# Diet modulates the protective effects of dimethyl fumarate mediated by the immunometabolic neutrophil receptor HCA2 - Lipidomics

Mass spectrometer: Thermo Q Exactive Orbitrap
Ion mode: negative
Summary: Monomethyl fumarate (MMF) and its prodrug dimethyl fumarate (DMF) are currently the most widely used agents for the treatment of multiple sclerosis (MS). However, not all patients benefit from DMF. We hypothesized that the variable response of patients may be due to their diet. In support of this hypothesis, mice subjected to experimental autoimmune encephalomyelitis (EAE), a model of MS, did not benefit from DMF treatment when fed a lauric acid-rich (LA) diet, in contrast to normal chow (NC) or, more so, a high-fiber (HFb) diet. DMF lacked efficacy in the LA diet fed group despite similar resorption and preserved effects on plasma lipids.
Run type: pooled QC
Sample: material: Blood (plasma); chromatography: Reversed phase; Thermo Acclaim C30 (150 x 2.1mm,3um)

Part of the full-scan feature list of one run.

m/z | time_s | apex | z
819.258 | 300 | 1.2e5 | -
985.244 | 300 | 1.0e5 | -
648.425 | 300 | 1.0e5 | -
797.212 | 300 | 9.0e4 | -
760.521 | 300 | 8.2e4 | -
475.380 | 300 | 8.1e4 | -
473.365 | 300 | 7.4e4 | -
603.391 | 300 | 7.3e4 | -
487.378 | 300 | 6.8e4 | -
849.269 | 300 | 6.4e4 | -
1441.890 | 301 | 4.9e5 | -
1225.547 | 301 | 4.4e5 | 1
727.226 | 301 | 3.1e5 | 1
832.289 | 301 | 3.0e5 | 1
595.263 | 301 | 2.9e5 | 1
1510.883 | 301 | 2.9e5 | -
491.320 | 301 | 2.7e5 | 1
659.239 | 301 | 2.5e5 | 1
968.264 | 301 | 2.5e5 | 1
1429.509 | 301 | 2.4e5 | 1
591.251 | 301 | 2.0e5 | -
1079.544 | 301 | 1.9e5 | -
1361.524 | 301 | 1.9e5 | 1
663.250 | 301 | 1.6e5 | -
754.245 | 301 | 1.4e5 | -
683.283 | 301 | 1.4e5 | -
887.246 | 301 | 1.3e5 | -
344.998 | 301 | 1.3e5 | -
1215.519 | 301 | 1.2e5 | -
459.328 | 301 | 1.2e5 | -
615.295 | 301 | 1.2e5 | -
917.258 | 301 | 9.9e4 | -
1148.536 | 301 | 9.9e4 | -
1067.163 | 301 | 9.2e4 | -
425.364 | 301 | 7.7e4 | -
615.462 | 301 | 6.9e4 | -
865.200 | 301 | 5.6e4 | -
326.188 | 301 | 4.4e4 | -
873.230 | 303 | 4.2e5 | 1
577.318 | 303 | 3.8e5 | 1
1293.536 | 303 | 3.5e5 | 1
751.271 | 303 | 1.8e5 | -
799.225 | 303 | 1.6e5 | -
900.277 | 303 | 1.4e5 | -
1217.522 | 303 | 1.4e5 | -
795.214 | 303 | 1.4e5 | -
931.188 | 303 | 1.2e5 | -
955.233 | 303 | 1.1e5 | -
815.199 | 303 | 1.0e5 | -
781.470 | 303 | 9.6e4 | 1
781.281 | 303 | 7.3e4 | -
547.308 | 303 | 6.3e4 | -
713.294 | 303 | 5.8e4 | -
941.218 | 305 | 3.2e5 | -
1009.205 | 305 | 2.5e5 | 1
593.479 | 305 | 2.4e5 | 1
1145.180 | 305 | 1.5e5 | -
1077.193 | 305 | 1.4e5 | 1
731.238 | 305 | 1.4e5 | -
1036.253 | 305 | 1.2e5 | -
1091.209 | 305 | 1.1e5 | -
618.270 | 305 | 1.1e5 | -
1023.221 | 305 | 1.0e5 | -
867.212 | 305 | 8.7e4 | -
822.231 | 305 | 6.9e4 | -
778.531 | 307 | 3.1e5 | 1
999.176 | 307 | 1.1e5 | -
863.201 | 307 | 1.0e5 | -
752.516 | 308 | 3.3e5 | -
447.346 | 308 | 5.2e4 | -
754.521 | 308 | 5.1e4 | -
646.858 | 310 | 5.2e4 | -
605.467 | 310 | 4.0e4 | -
913.586 | 311 | 4.8e5 | 1
862.607 | 311 | 5.4e4 | -
961.608 | 313 | 5.2e5 | 1
677.489 | 313 | 5.4e4 | -
617.467 | 313 | 4.9e4 | 1
709.516 | 313 | 4.7e4 | -
665.490 | 313 | 4.1e4 | -
951.579 | 314 | 4.7e5 | 1
978.598 | 314 | 1.7e5 | 1
509.331 | 314 | 9.2e4 | -
937.586 | 314 | 3.8e4 | -
1029.596 | 314 | 3.7e4 | -
508.357 | 316 | 2.8e5 | 1
576.345 | 316 | 7.5e4 | 1
467.321 | 317 | 4.7e5 | 1
722.506 | 317 | 1.2e5 | 1
535.309 | 317 | 4.6e4 | -
566.364 | 317 | 4.2e4 | 1
676.503 | 319 | 1.5e5 | 1
547.309 | 319 | 1.4e5 | 1
573.454 | 319 | 1.2e5 | 1
534.373 | 319 | 6.2e4 | 1
615.297 | 319 | 5.0e4 | -
712.480 | 319 | 4.7e4 | -
564.299 | 321 | 5.6e4 | 1
472.348 | 321 | 3.6e4 | -
1506.822 | 321 | 3.5e4 | -
492.347 | 322 | 1.3e5 | 1
610.411 | 322 | 3.8e4 | 1
608.431 | 322 | 3.7e4 | 1
522.394 | 324 | 1.1e5 | 1
582.416 | 324 | 9.9e4 | 1
446.332 | 324 | 3.5e4 | -
509.332 | 326 | 9.9e4 | 1
422.308 | 326 | 5.4e4 | -
501.397 | 329 | 8.2e4 | 1
480.311 | 329 | 4.4e4 | -
523.378 | 329 | 4.1e4 | 1
494.363 | 330 | 1.5e5 | 1
698.480 | 330 | 3.9e4 | 1
660.508 | 332 | 5.3e4 | 1
706.514 | 332 | 4.7e4 | 1
427.323 | 333 | 4.5e4 | -
510.883 | 335 | 4.3e4 | -
1277.726 | 336 | 8.6e4 | 1
734.506 | 336 | 7.6e4 | -
590.447 | 338 | 1.6e5 | -
819.562 | 338 | 3.5e4 | -
877.358 | 339 | 1.6e5 | -
564.405 | 339 | 4.9e4 | -
514.895 | 339 | 3.8e4 | -
673.395 | 341 | 5.1e5 | 1
741.383 | 341 | 2.1e5 | -
809.371 | 341 | 1.5e5 | -
615.946 | 341 | 6.5e4 | -
759.492 | 342 | 2.9e5 | 1
827.479 | 342 | 2.1e5 | -
547.959 | 342 | 1.0e5 | -
588.431 | 342 | 8.9e4 | -
830.524 | 342 | 7.4e4 | -
1076.457 | 344 | 5.6e5 | 1
821.497 | 344 | 4.1e5 | 1
794.479 | 344 | 3.7e5 | 1
1212.431 | 344 | 3.4e5 | -
1144.445 | 344 | 2.8e5 | -
923.507 | 344 | 2.6e5 | -
963.454 | 344 | 2.2e5 | -
1280.416 | 344 | 1.7e5 | -
895.468 | 344 | 1.7e5 | -
998.443 | 344 | 1.5e5 | -
1066.430 | 344 | 1.2e5 | -
1031.441 | 344 | 1.2e5 | -
459.328 | 344 | 6.9e4 | -
634.447 | 347 | 3.8e5 | 1
803.533 | 347 | 3.5e5 | -
656.887 | 347 | 1.5e5 | -
930.455 | 347 | 1.5e5 | -
862.468 | 347 | 1.2e5 | -
762.456 | 347 | 1.1e5 | -
602.915 | 347 | 8.9e4 | -
534.927 | 347 | 8.3e4 | -
572.437 | 347 | 7.8e4 | -
452.923 | 347 | 7.3e4 | -
315.042 | 349 | 1.9e5 | -
293.176 | 349 | 1.5e5 | -
351.252 | 349 | 1.4e5 | -
1109.692 | 349 | 1.4e5 | 1
378.154 | 349 | 1.1e5 | -
311.169 | 349 | 8.5e4 | -
409.312 | 351 | 5.3e5 | 1
717.521 | 351 | 4.5e5 | 1
383.190 | 351 | 4.4e5 | -
650.441 | 351 | 2.3e5 | 1
657.499 | 351 | 2.2e5 | -
588.899 | 351 | 2.0e5 | -
590.420 | 351 | 1.5e5 | -
853.494 | 351 | 5.9e4 | -
1478.728 | 353 | 5.8e4 | -
738.890 | 353 | 5.6e4 | -
881.521 | 353 | 3.4e4 | -
780.547 | 355 | 8.0e4 | -
865.505 | 355 | 6.0e4 | 1
828.390 | 355 | 3.6e4 | 1
896.378 | 355 | 3.5e4 | -
624.426 | 357 | 3.6e5 | 1
564.405 | 357 | 3.1e5 | 1
720.485 | 357 | 9.3e4 | 1
692.415 | 357 | 5.7e4 | 1
619.423 | 357 | 5.5e4 | -
760.402 | 357 | 4.7e4 | -
660.464 | 357 | 3.7e4 | -
593.407 | 358 | 4.0e4 | -
770.501 | 360 | 7.6e4 | 1
1442.783 | 360 | 4.2e4 | 1
1368.767 | 362 | 1.2e5 | 1
642.497 | 363 | 3.4e4 | 1
602.448 | 364 | 2.7e5 | 1
536.389 | 364 | 1.6e5 | 1
490.358 | 364 | 6.7e4 | 1
866.557 | 364 | 4.0e4 | -
655.424 | 366 | 6.0e4 | 1
572.437 | 366 | 5.5e4 | -
604.377 | 366 | 4.5e4 | 1
573.456 | 366 | 3.8e4 | 1
560.437 | 367 | 5.1e5 | 1
590.447 | 367 | 2.1e5 | 1
842.558 | 369 | 1.0e5 | 1
780.548 | 370 | 2.7e5 | 1
686.479 | 370 | 9.2e4 | 1
693.521 | 370 | 6.7e4 | 1
848.535 | 370 | 5.9e4 | 1
841.504 | 370 | 5.1e4 | 1
633.499 | 370 | 4.7e4 | 1
746.500 | 372 | 3.6e5 | 1
882.476 | 372 | 4.4e4 | 1
814.488 | 372 | 4.2e4 | 1
1550.847 | 372 | 4.0e4 | 1
579.392 | 375 | 1.9e5 | 1
705.520 | 375 | 1.5e5 | 1
753.458 | 375 | 1.3e5 | 1
601.374 | 375 | 6.6e4 | 1
645.499 | 376 | 9.7e4 | 1
1339.707 | 376 | 6.2e4 | 1
818.558 | 376 | 4.7e4 | 1
672.451 | 376 | 4.5e4 | 1
1243.721 | 376 | 3.4e4 | 1
762.510 | 378 | 8.2e4 | 1
529.427 | 378 | 7.2e4 | -
1135.709 | 378 | 5.4e4 | 1
586.452 | 379 | 5.6e4 | 1
750.538 | 381 | 4.1e5 | 1
779.474 | 381 | 1.1e5 | 1
818.523 | 381 | 7.6e4 | 1
597.394 | 381 | 4.1e4 | 1
704.534 | 383 | 4.3e5 | 1
1534.850 | 383 | 1.7e5 | 1
607.423 | 383 | 1.3e5 | 1
817.505 | 383 | 1.1e5 | -
740.511 | 383 | 9.9e4 | 1
1602.838 | 383 | 5.1e4 | 1
767.530 | 383 | 3.5e4 | 1
1119.717 | 384 | 2.1e5 | 1
911.464 | 384 | 6.5e4 | 2
619.423 | 384 | 6.4e4 | 1
1356.766 | 385 | 2.5e5 | 1
903.466 | 385 | 5.8e4 | 2
1424.753 | 385 | 5.0e4 | 1
637.434 | 385 | 3.7e4 | -
555.464 | 387 | 1.8e5 | 1
735.531 | 387 | 1.5e5 | 1
724.874 | 387 | 8.8e4 | 1
1133.696 | 387 | 8.4e4 | 1
503.410 | 387 | 4.3e4 | -
616.463 | 388 | 2.4e5 | 1
829.489 | 388 | 2.3e5 | 1
925.524 | 388 | 7.5e4 | 1
675.509 | 388 | 6.4e4 | 1
782.500 | 388 | 5.4e4 | 1
714.846 | 388 | 5.1e4 | -
1323.711 | 388 | 4.0e4 | 1
537.901 | 388 | 3.9e4 | -
623.452 | 388 | 3.8e4 | 1
947.505 | 388 | 3.5e4 | -
854.500 | 390 | 1.7e5 | -
1388.792 | 390 | 1.0e5 | 1
710.428 | 390 | 7.4e4 | 1
578.870 | 390 | 6.6e4 | -
778.416 | 390 | 6.5e4 | 1
876.481 | 390 | 4.5e4 | 1
796.515 | 390 | 4.5e4 | 1
944.470 | 390 | 4.2e4 | 1
897.477 | 390 | 3.7e4 | 1
1269.734 | 390 | 3.7e4 | -
642.440 | 391 | 1.8e5 | 1
846.403 | 391 | 7.9e4 | 1
738.510 | 391 | 7.1e4 | 1
914.390 | 391 | 6.0e4 | 1
577.451 | 391 | 5.9e4 | -
982.378 | 391 | 5.2e4 | 1
1050.367 | 391 | 4.9e4 | -
1118.352 | 391 | 4.6e4 | -
632.411 | 391 | 4.5e4 | -
659.430 | 393 | 4.9e4 | 1
857.519 | 394 | 7.6e4 | 1
792.862 | 394 | 5.6e4 | -
872.547 | 396 | 1.2e5 | 1
688.538 | 397 | 1.1e5 | 1
793.505 | 397 | 1.1e5 | 1
805.489 | 397 | 1.0e5 | 1
578.420 | 397 | 6.3e4 | 1
734.545 | 398 | 7.8e4 | 1
701.525 | 398 | 7.6e4 | 1
474.363 | 398 | 5.6e4 | 1
724.516 | 398 | 3.8e4 | 1
897.522 | 398 | 3.7e4 | -
867.521 | 398 | 3.5e4 | -
761.547 | 400 | 2.4e5 | 1
638.442 | 400 | 8.1e4 | 1
1470.813 | 400 | 7.6e4 | 1
905.522 | 400 | 6.6e4 | 1
829.535 | 400 | 5.0e4 | 1
520.378 | 400 | 4.2e4 | 1
686.466 | 402 | 5.4e4 | -
1532.832 | 402 | 4.3e4 | -
884.539 | 402 | 4.2e4 | -
1305.756 | 403 | 2.0e5 | 1
1259.748 | 403 | 7.3e4 | 1
1373.742 | 403 | 6.4e4 | 1
610.446 | 403 | 4.6e4 | -
600.468 | 403 | 4.6e4 | 1
550.425 | 403 | 4.6e4 | 1
1444.797 | 403 | 4.5e4 | 1
1441.729 | 403 | 4.2e4 | 1
901.546 | 405 | 6.2e4 | 1
922.563 | 406 | 1.2e5 | 1
1321.696 | 406 | 3.4e4 | 1
687.470 | 408 | 4.8e4 | 1
988.457 | 408 | 4.2e4 | -
1056.445 | 408 | 4.0e4 | 1
830.499 | 409 | 3.4e5 | 1
730.510 | 409 | 8.2e4 | 1
920.469 | 409 | 6.1e4 | 1
621.438 | 411 | 3.4e5 | 1
772.515 | 411 | 1.1e5 | 1
611.409 | 411 | 9.4e4 | 1
769.504 | 411 | 8.9e4 | 1
852.481 | 411 | 7.2e4 | 1
1183.694 | 411 | 4.8e4 | -
790.567 | 411 | 4.7e4 | -
1399.410 | 412 | 6.6e4 | -
815.629 | 412 | 5.2e4 | -
1465.967 | 412 | 4.3e4 | -
846.588 | 412 | 3.7e4 | -
991.485 | 415 | 4.5e5 | 1
1059.473 | 415 | 3.0e5 | 1
1127.460 | 415 | 2.5e5 | 1
1195.447 | 415 | 1.7e5 | 1
1263.434 | 415 | 1.5e5 | 1
732.528 | 415 | 9.9e4 | -
1005.499 | 415 | 7.6e4 | -
1532.829 | 415 | 7.1e4 | -
981.456 | 415 | 6.9e4 | -
845.481 | 415 | 6.6e4 | -
869.525 | 415 | 6.6e4 | -
818.499 | 415 | 6.6e4 | -
777.493 | 415 | 6.5e4 | -
522.393 | 415 | 6.1e4 | -
1073.488 | 415 | 5.8e4 | -
1185.418 | 415 | 5.8e4 | -
1209.461 | 415 | 5.7e4 | -
1277.451 | 415 | 4.3e4 | -
1389.379 | 415 | 3.8e4 | -
866.556 | 415 | 3.8e4 | -
923.498 | 417 | 5.0e5 | 1
604.462 | 417 | 2.6e5 | 1
686.522 | 417 | 2.3e5 | 1
890.518 | 417 | 1.7e5 | 1
762.508 | 417 | 1.5e5 | 1
1049.443 | 417 | 1.2e5 | 1
958.506 | 417 | 1.1e5 | 1
913.469 | 417 | 9.6e4 | 1
937.514 | 417 | 9.1e4 | -
1026.493 | 417 | 8.5e4 | -
843.520 | 417 | 8.2e4 | -
736.523 | 417 | 7.7e4 | -
1094.481 | 417 | 7.4e4 | -
1331.422 | 417 | 7.3e4 | -
709.506 | 417 | 7.1e4 | 1
1162.462 | 417 | 5.6e4 | -
985.468 | 417 | 5.5e4 | -
801.538 | 417 | 5.1e4 | -
868.571 | 417 | 4.6e4 | -
1253.405 | 417 | 4.5e4 | -
1141.474 | 417 | 4.2e4 | -
1365.976 | 417 | 3.5e4 | -
1516.837 | 418 | 3.2e5 | 1
900.526 | 418 | 2.7e5 | 1
968.513 | 418 | 2.6e5 | 1
1289.759 | 418 | 1.4e5 | 1
1076.459 | 418 | 4.9e4 | -
1036.500 | 420 | 2.0e5 | -
816.541 | 420 | 1.7e5 | 1
806.498 | 420 | 1.3e5 | 1
1189.757 | 420 | 1.2e5 | 1
1104.488 | 420 | 1.1e5 | -
1198.413 | 420 | 5.5e4 | -
1144.445 | 420 | 4.7e4 | -
915.600 | 422 | 5.2e5 | 1
1191.771 | 422 | 3.2e5 | 1
969.610 | 422 | 2.5e5 | 1
652.457 | 422 | 1.6e5 | 1
994.448 | 422 | 1.4e5 | 1
1254.767 | 422 | 1.2e5 | 1
1062.436 | 422 | 1.0e5 | 1
925.506 | 422 | 9.3e4 | -
1642.731 | 422 | 9.2e4 | 1
1130.422 | 422 | 7.1e4 | -
792.540 | 422 | 6.1e4 | -
1520.770 | 422 | 5.0e4 | -
790.486 | 424 | 3.6e5 | 1
966.548 | 424 | 3.3e5 | 1
1574.741 | 424 | 2.8e5 | 1
858.474 | 424 | 2.3e5 | 1
789.528 | 424 | 1.9e5 | 1
926.461 | 424 | 1.8e5 | 1
1102.524 | 424 | 1.3e5 | 1
1439.266 | 424 | 1.2e5 | -
